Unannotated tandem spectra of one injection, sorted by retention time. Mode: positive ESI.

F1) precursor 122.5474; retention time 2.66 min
peak 56.966 I=31, peak 70.013 I=13, peak 79.019 I=100, peak 81.018 I=5, peak 88.024 I=55

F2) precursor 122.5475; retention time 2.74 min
peak 56.966 I=33, peak 70.013 I=11, peak 79.019 I=100, peak 81.018 I=5, peak 88.024 I=70

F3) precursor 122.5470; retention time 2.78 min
peak 56.966 I=35, peak 70.013 I=11, peak 79.019 I=100, peak 81.018 I=5, peak 88.024 I=71, peak 97.029 I=3

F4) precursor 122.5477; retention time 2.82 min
peak 56.966 I=34, peak 70.013 I=11, peak 79.019 I=100, peak 81.018 I=6, peak 88.024 I=73, peak 97.029 I=4

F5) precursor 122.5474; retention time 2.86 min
peak 56.966 I=33, peak 70.013 I=12, peak 79.019 I=100, peak 81.018 I=4, peak 88.024 I=68, peak 97.029 I=4

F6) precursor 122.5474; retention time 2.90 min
peak 56.966 I=33, peak 70.013 I=10, peak 79.019 I=100, peak 81.018 I=5, peak 88.024 I=71, peak 97.029 I=4

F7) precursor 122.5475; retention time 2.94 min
peak 56.966 I=34, peak 70.013 I=11, peak 79.019 I=100, peak 81.018 I=5, peak 88.024 I=70, peak 97.029 I=3

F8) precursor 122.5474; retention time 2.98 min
peak 56.966 I=33, peak 70.013 I=12, peak 79.018 I=100, peak 81.018 I=5, peak 88.024 I=66, peak 97.029 I=3

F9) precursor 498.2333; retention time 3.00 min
peak 155.070 I=4, peak 193.050 I=6, peak 262.830 I=3, peak 276.185 I=4, peak 382.852 I=8, peak 382.893 I=10, peak 382.936 I=5, peak 434.680 I=3, peak 453.174 I=27, peak 492.403 I=4, peak 498.234 I=100

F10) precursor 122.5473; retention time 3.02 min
peak 56.966 I=32, peak 70.014 I=11, peak 79.019 I=100, peak 81.018 I=5, peak 88.024 I=70, peak 97.029 I=3

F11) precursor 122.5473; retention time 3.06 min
peak 56.966 I=33, peak 70.013 I=11, peak 79.018 I=100, peak 81.018 I=5, peak 88.024 I=70, peak 97.029 I=3

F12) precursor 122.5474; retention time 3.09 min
peak 56.966 I=34, peak 70.013 I=11, peak 79.019 I=100, peak 81.018 I=4, peak 88.024 I=71, peak 97.029 I=3

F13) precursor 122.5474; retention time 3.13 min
peak 56.966 I=33, peak 70.013 I=11, peak 79.019 I=100, peak 81.018 I=4, peak 88.024 I=70, peak 97.029 I=3

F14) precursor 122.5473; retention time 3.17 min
peak 56.966 I=33, peak 70.013 I=11, peak 79.019 I=100, peak 81.018 I=4, peak 88.024 I=69, peak 97.029 I=3

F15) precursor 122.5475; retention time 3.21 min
peak 56.966 I=33, peak 70.013 I=12, peak 79.019 I=100, peak 81.018 I=5, peak 88.024 I=71, peak 97.029 I=4

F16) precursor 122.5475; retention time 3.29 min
peak 56.966 I=33, peak 70.013 I=12, peak 79.018 I=100, peak 81.018 I=5, peak 88.024 I=71, peak 97.029 I=3

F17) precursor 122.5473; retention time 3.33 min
peak 56.966 I=34, peak 70.013 I=12, peak 79.019 I=100, peak 81.018 I=4, peak 88.024 I=72, peak 97.029 I=4

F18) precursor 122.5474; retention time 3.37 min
peak 56.966 I=32, peak 70.013 I=15, peak 79.019 I=100, peak 81.018 I=4, peak 88.024 I=56

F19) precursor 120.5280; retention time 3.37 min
peak 61.012 I=3, peak 63.999 I=8, peak 79.022 I=100, peak 86.004 I=17, peak 95.009 I=12

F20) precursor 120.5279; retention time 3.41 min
peak 61.012 I=4, peak 63.999 I=8, peak 76.999 I=3, peak 79.022 I=100, peak 86.004 I=21, peak 95.009 I=11

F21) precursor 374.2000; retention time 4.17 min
peak 56.966 I=6, peak 315.162 I=37, peak 333.173 I=100, peak 351.184 I=31

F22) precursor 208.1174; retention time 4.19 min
peak 84.961 I=100, peak 102.971 I=15, peak 120.981 I=4, peak 125.987 I=14, peak 143.997 I=31, peak 162.008 I=6

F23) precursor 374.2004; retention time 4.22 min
peak 56.966 I=6, peak 315.163 I=44, peak 333.174 I=100, peak 351.184 I=39

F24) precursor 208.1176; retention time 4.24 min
peak 84.961 I=100, peak 102.971 I=15, peak 120.981 I=5, peak 125.987 I=14, peak 143.997 I=30, peak 162.008 I=6

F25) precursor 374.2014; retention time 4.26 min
peak 56.966 I=5, peak 315.163 I=46, peak 333.173 I=100, peak 351.184 I=44, peak 356.190 I=5, peak 374.199 I=4

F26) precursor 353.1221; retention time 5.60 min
peak 55.055 I=5, peak 57.071 I=38, peak 59.991 I=21, peak 72.082 I=5, peak 88.023 I=25, peak 89.043 I=7, peak 116.054 I=100, peak 128.144 I=4, peak 148.025 I=11, peak 172.116 I=100, peak 204.088 I=30

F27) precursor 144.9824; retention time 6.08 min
peak 62.930 I=16, peak 81.015 I=3, peak 90.020 I=4, peak 100.113 I=56, peak 103.956 I=4, peak 121.967 I=100, peak 144.982 I=6

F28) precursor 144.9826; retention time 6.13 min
peak 62.930 I=17, peak 81.015 I=4, peak 90.020 I=3, peak 100.113 I=67, peak 103.956 I=4, peak 121.967 I=100, peak 144.982 I=6

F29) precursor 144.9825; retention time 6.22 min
peak 62.930 I=18, peak 72.082 I=3, peak 100.113 I=67, peak 103.956 I=3, peak 121.966 I=100, peak 144.982 I=6

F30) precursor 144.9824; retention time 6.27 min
peak 62.930 I=19, peak 100.113 I=56, peak 103.956 I=4, peak 121.967 I=100, peak 144.982 I=7

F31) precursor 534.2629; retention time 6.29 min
peak 433.239 I=28, peak 434.248 I=2, peak 447.216 I=11, peak 461.234 I=42, peak 462.243 I=2, peak 519.240 I=8, peak 534.263 I=100

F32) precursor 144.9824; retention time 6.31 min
peak 62.930 I=19, peak 100.113 I=66, peak 103.956 I=4, peak 121.967 I=100, peak 144.982 I=8

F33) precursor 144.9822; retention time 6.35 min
peak 62.930 I=17, peak 72.082 I=3, peak 100.113 I=67, peak 103.956 I=3, peak 121.966 I=100, peak 144.982 I=8

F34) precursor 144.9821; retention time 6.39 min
peak 62.930 I=17, peak 100.113 I=64, peak 103.956 I=4, peak 121.966 I=100, peak 144.982 I=6

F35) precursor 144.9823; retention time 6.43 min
peak 62.930 I=18, peak 100.113 I=62, peak 103.956 I=4, peak 121.966 I=100, peak 144.982 I=7

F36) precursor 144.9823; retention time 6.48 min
peak 62.930 I=20, peak 100.112 I=67, peak 103.956 I=4, peak 121.966 I=100, peak 144.982 I=6

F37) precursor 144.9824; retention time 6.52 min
peak 62.930 I=19, peak 100.113 I=52, peak 103.956 I=4, peak 121.967 I=100, peak 144.982 I=6

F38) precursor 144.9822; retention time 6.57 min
peak 62.930 I=16, peak 100.113 I=46, peak 103.956 I=4, peak 121.966 I=100, peak 144.982 I=7

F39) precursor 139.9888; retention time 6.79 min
peak 57.046 I=7, peak 74.098 I=100, peak 99.056 I=49, peak 114.090 I=19, peak 116.973 I=36

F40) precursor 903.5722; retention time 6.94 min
peak 218.866 I=4, peak 219.919 I=5, peak 258.837 I=4, peak 382.816 I=5, peak 382.857 I=18, peak 382.902 I=13, peak 459.222 I=42, peak 460.229 I=9, peak 473.239 I=52, peak 487.252 I=26, peak 503.248 I=4, peak 515.249 I=45, peak 547.278 I=10, peak 575.271 I=76, peak 660.290 I=5, peak 661.310 I=44, peak 903.567 I=100

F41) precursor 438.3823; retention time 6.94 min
peak 57.071 I=4, peak 89.061 I=100, peak 107.071 I=4, peak 133.087 I=43, peak 177.113 I=3, peak 239.151 I=79, peak 382.789 I=3, peak 382.831 I=9, peak 382.874 I=4, peak 421.353 I=4

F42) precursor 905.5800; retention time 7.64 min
peak 382.828 I=7, peak 382.873 I=9, peak 382.925 I=3, peak 401.999 I=3, peak 424.017 I=2, peak 481.228 I=3, peak 535.231 I=3, peak 567.261 I=40, peak 626.272 I=17, peak 627.283 I=41, peak 837.663 I=3, peak 905.578 I=100

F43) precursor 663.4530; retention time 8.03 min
peak 57.071 I=28, peak 251.046 I=5, peak 327.078 I=60, peak 382.820 I=4, peak 383.140 I=59, peak 439.203 I=54, peak 495.265 I=100, peak 551.326 I=34, peak 607.390 I=67, peak 663.453 I=80

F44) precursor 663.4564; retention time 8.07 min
peak 57.071 I=31, peak 251.048 I=6, peak 327.078 I=60, peak 383.141 I=63, peak 439.204 I=63, peak 495.267 I=100, peak 551.329 I=33, peak 607.391 I=59, peak 663.455 I=76

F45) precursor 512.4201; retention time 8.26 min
peak 82.086 I=4, peak 89.061 I=100, peak 133.087 I=48, peak 133.168 I=4, peak 143.927 I=4, peak 177.113 I=6, peak 327.204 I=74, peak 345.062 I=4, peak 382.823 I=15, peak 382.869 I=15, peak 495.392 I=6, peak 506.787 I=4, peak 512.421 I=25

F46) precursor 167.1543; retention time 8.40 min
peak 57.936 I=5, peak 84.946 I=35, peak 84.960 I=91, peak 102.957 I=39, peak 102.971 I=14, peak 116.972 I=27, peak 120.981 I=4, peak 124.087 I=5, peak 125.091 I=12, peak 125.972 I=46, peak 139.123 I=3, peak 143.997 I=4, peak 167.154 I=100

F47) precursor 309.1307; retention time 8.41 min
peak 90.977 I=46, peak 158.964 I=3, peak 174.901 I=3, peak 175.901 I=3, peak 192.911 I=4, peak 193.911 I=6, peak 202.895 I=6, peak 203.896 I=9, peak 210.922 I=3, peak 211.922 I=4, peak 220.906 I=18, peak 221.906 I=34, peak 238.917 I=6, peak 239.917 I=9, peak 240.903 I=5, peak 243.922 I=5, peak 244.922 I=16, peak 262.882 I=3, peak 262.933 I=4, peak 309.131 I=100

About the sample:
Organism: Trichosanthes ovigera
Instrument: Q Exactive
Study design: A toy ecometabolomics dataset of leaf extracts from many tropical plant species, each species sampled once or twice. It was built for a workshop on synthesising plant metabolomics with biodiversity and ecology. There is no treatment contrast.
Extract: ethyl acetate (100%)
Method: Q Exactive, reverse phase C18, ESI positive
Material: leaves
Study: sdiv ecometabolomics toydataset
